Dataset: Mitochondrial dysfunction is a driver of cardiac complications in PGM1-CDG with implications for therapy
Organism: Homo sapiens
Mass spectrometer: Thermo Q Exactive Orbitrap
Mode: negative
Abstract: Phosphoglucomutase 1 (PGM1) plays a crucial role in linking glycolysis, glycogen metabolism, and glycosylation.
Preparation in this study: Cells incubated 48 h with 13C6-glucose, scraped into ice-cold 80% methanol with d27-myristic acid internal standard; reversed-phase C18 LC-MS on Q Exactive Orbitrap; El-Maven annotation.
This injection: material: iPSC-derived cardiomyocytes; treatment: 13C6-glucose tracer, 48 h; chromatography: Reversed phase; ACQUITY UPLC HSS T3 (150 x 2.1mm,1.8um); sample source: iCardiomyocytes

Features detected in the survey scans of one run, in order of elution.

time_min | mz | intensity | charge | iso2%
15.01 | 96.970 | 2.9e6 | - | -
15.01 | 280.159 | 1.7e6 | - | -
15.02 | 156.075 | 7.8e5 | - | -
15.09 | 173.082 | 6.8e6 | 1 | -
15.09 | 111.082 | 4.5e6 | - | -
15.09 | 129.092 | 8.8e5 | - | -
15.11 | 155.072 | 7.8e6 | - | -
15.11 | 177.041 | 5.6e5 | - | -
15.14 | 147.020 | 6.7e5 | - | -
15.15 | 172.958 | 2.1e6 | - | -
15.15 | 186.974 | 5.1e5 | - | -
15.18 | 145.087 | 8.9e6 | - | -
15.18 | 119.035 | 4.0e6 | - | -
15.18 | 97.030 | 5.3e5 | - | -
15.19 | 185.009 | 3.5e6 | 1 | -
15.19 | 132.924 | 3.4e6 | - | -
15.19 | 116.921 | 2.9e6 | - | -
15.20 | 113.022 | 1.5e6 | - | -
15.20 | 200.129 | 1.5e6 | - | -
15.20 | 181.010 | 4.8e5 | - | -
15.21 | 130.944 | 1.1e7 | - | -
15.22 | 145.087 | 1.3e7 | - | -
15.24 | 116.921 | 2.8e6 | - | -
15.24 | 223.020 | 1.5e6 | - | -
15.24 | 161.082 | 7.5e5 | - | -
15.27 | 99.007 | 7.3e5 | - | -
15.28 | 145.087 | 1.5e7 | - | -
15.28 | 155.002 | 6.0e6 | - | -
15.28 | 227.090 | 5.4e5 | - | -
15.32 | 352.158 | 6.4e5 | 1 | -
15.34 | 130.944 | 1.1e7 | - | -
15.34 | 175.098 | 7.6e6 | 1 | -
15.34 | 178.973 | 4.5e5 | - | -
15.38 | 145.062 | 6.5e5 | - | -
15.40 | 143.035 | 7.8e6 | - | -
15.40 | 165.019 | 4.7e5 | - | -
15.47 | 143.035 | 1.2e7 | - | -
15.49 | 186.114 | 1.3e6 | - | -
15.51 | 130.944 | 1.1e7 | - | -
15.53 | 173.009 | 6.8e6 | - | -
15.54 | 145.087 | 1.6e7 | - | -
15.54 | 119.035 | 4.3e6 | - | -
15.54 | 208.134 | 2.7e6 | - | -
15.56 | 116.929 | 1.6e7 | - | -
15.57 | 212.075 | 1.5e7 | - | -
15.57 | 173.009 | 8.9e6 | - | -
15.57 | 155.002 | 5.3e6 | - | -
15.57 | 146.091 | 1.3e6 | - | -
15.63 | 173.009 | 1.0e7 | 1 | 1
15.63 | 129.020 | 3.4e6 | - | -
15.63 | 85.030 | 9.8e5 | - | -
15.63 | 210.150 | 7.0e5 | - | -
15.65 | 200.093 | 3.5e6 | 1 | -
15.68 | 116.929 | 1.6e7 | - | -
15.68 | 143.035 | 1.3e7 | 1 | -
15.71 | 130.944 | 1.0e7 | - | -
15.71 | 99.045 | 3.2e6 | 1 | -
15.72 | 133.014 | 6.6e6 | - | -
15.74 | 130.944 | 1.0e7 | - | -
15.74 | 119.035 | 4.3e6 | - | -
15.76 | 426.022 | 6.5e6 | 1 | 2
15.76 | 115.922 | 7.3e5 | - | -
15.77 | 448.004 | 5.7e5 | - | -
15.79 | 130.944 | 1.1e7 | - | -
15.79 | 338.988 | 3.0e6 | - | -
15.83 | 155.072 | 6.4e6 | - | -
15.86 | 191.015 | 5.4e5 | - | -
15.86 | 119.035 | 4.8e6 | - | -
15.86 | 99.082 | 6.4e5 | - | -
15.87 | 121.030 | 6.7e6 | - | -
15.87 | 155.002 | 4.4e6 | - | -
15.87 | 170.119 | 2.5e6 | 1 | -
15.87 | 191.015 | 5.5e5 | - | -
15.88 | 116.929 | 1.4e7 | - | -
15.90 | 119.035 | 4.6e6 | - | -
15.90 | 195.033 | 7.2e5 | - | -
15.91 | 121.030 | 8.1e6 | - | -
15.92 | 191.015 | 9.5e5 | - | -
15.92 | 191.016 | 8.8e5 | - | -
15.93 | 121.030 | 8.6e6 | - | -
15.95 | 116.929 | 1.4e7 | - | -
15.96 | 121.030 | 1.0e7 | - | -
15.96 | 111.009 | 7.0e6 | 1 | -
15.96 | 194.030 | 5.6e5 | - | -
15.96 | 273.023 | 4.6e5 | - | -
15.98 | 268.119 | 7.1e6 | 1 | -
15.98 | 119.035 | 4.2e6 | - | -
15.99 | 121.030 | 1.2e7 | - | -
15.99 | 213.002 | 1.1e6 | 1 | -
15.99 | 191.024 | 1.1e6 | 1 | -
15.99 | 191.024 | 6.6e5 | - | -
15.99 | 286.239 | 5.6e5 | 1 | -
16.01 | 196.037 | 5.8e5 | - | -
16.03 | 184.098 | 6.1e5 | - | -
16.04 | 300.181 | 4.7e5 | - | -
16.05 | 212.075 | 1.6e7 | - | -
16.05 | 121.030 | 1.5e7 | 1 | -
16.07 | 130.944 | 1.0e7 | - | -
16.08 | 116.929 | 1.4e7 | - | -
16.10 | 192.023 | 8.4e6 | - | -
